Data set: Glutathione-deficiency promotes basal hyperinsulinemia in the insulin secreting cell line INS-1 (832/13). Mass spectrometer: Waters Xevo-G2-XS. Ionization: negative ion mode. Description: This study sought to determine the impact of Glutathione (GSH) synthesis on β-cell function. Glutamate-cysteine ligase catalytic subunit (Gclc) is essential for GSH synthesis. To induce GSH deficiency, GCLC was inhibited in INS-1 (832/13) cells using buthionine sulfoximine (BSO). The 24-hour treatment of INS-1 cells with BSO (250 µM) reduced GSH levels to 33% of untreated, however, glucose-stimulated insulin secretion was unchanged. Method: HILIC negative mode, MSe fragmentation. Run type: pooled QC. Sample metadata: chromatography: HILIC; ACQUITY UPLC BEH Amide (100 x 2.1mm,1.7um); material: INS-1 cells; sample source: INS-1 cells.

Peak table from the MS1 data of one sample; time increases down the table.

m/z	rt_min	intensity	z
187.008	4.50	9.8e3	-
212.339	4.50	6.2e3	-
195.136	4.50	3.5e3	-
210.057	4.50	3.1e3	-
309.128	4.50	2.5e3	-
190.037	4.52	1.0e4	-
221.976	4.52	6.4e3	-
262.091	4.52	6.3e3	-
209.092	4.52	4.0e3	-
154.947	4.52	3.1e3	-
368.975	4.53	4.0e3	-
255.232	4.55	9.9e3	-
172.956	4.55	6.0e3	-
180.115	4.55	5.3e3	-
283.263	4.55	5.1e3	-
178.842	4.55	3.7e3	-
329.131	4.55	3.1e3	-
196.993	4.55	2.9e3	-
135.970	4.55	2.6e3	-
307.084	4.57	4.8e4	-
212.223	4.57	2.7e4	-
214.072	4.57	2.5e4	-
328.107	4.57	1.3e4	-
215.033	4.58	5.9e4	-
370.121	4.58	8.8e3	-
374.140	4.58	4.1e3	-
144.029	4.58	4.0e3	-
176.056	4.58	3.1e3	-
326.125	4.60	2.9e4	-
460.143	4.60	1.3e4	-
531.178	4.60	1.1e4	-
137.034	4.60	4.0e3	-
488.143	4.60	2.6e3	-
164.071	4.62	4.9e4	1
236.092	4.62	1.9e4	-
106.979	4.62	1.4e4	-
166.017	4.62	8.7e3	-
574.962	4.62	7.9e3	-
81.952	4.62	6.6e3	-
94.980	4.62	4.4e3	-
147.043	4.62	3.8e3	-
111.946	4.62	3.6e3	-
211.001	4.62	3.2e3	-
80.963	4.62	2.5e3	-
287.979	4.64	6.2e4	-
612.919	4.64	3.6e4	-
449.946	4.64	1.1e4	-
127.002	4.64	3.3e3	-
573.344	4.64	2.7e3	-
417.938	4.65	1.3e4	-
113.023	4.65	1.3e4	-
311.015	4.65	1.0e4	-
352.946	4.67	3.1e4	-
471.033	4.67	2.8e4	-
198.074	4.67	2.3e4	1
121.088	4.67	2.2e4	-
490.136	4.67	2.1e4	-
254.967	4.67	1.9e4	-
569.011	4.67	1.3e4	-
511.951	4.67	1.1e4	-
399.961	4.67	8.9e3	-
184.058	4.67	8.8e3	-
517.039	4.67	8.3e3	-
158.987	4.67	7.9e3	-
315.139	4.67	7.3e3	-
427.147	4.67	7.1e3	-
494.132	4.67	6.5e3	-
629.031	4.67	5.6e3	-
434.081	4.67	5.5e3	-
101.023	4.67	3.1e3	-
59.014	4.67	2.5e3	-
315.999	4.69	3.0e4	-
296.135	4.69	2.7e4	-
376.129	4.69	1.9e4	-
413.975	4.69	1.9e4	-
305.035	4.69	1.4e4	-
161.044	4.69	9.7e3	-
258.082	4.69	6.9e3	-
417.098	4.69	4.5e3	-
519.045	4.69	3.3e3	-
107.048	4.69	3.2e3	-
85.028	4.69	2.4e3	-
180.311	4.70	7.0e4	-
323.044	4.70	6.9e4	1
365.053	4.70	6.4e4	-
293.033	4.70	4.5e4	1
119.048	4.70	2.9e4	-
189.095	4.70	1.6e4	-
408.124	4.70	1.4e4	-
443.123	4.70	1.1e4	-
262.068	4.70	1.0e4	-
93.033	4.70	9.1e3	-
254.000	4.70	8.1e3	-
442.121	4.70	7.7e3	-
300.025	4.70	4.3e3	-
136.076	4.70	4.2e3	-
89.024	4.70	3.9e3	-
511.147	4.70	2.5e3	-
203.082	4.72	8.7e3	-
188.091	4.72	6.7e3	-
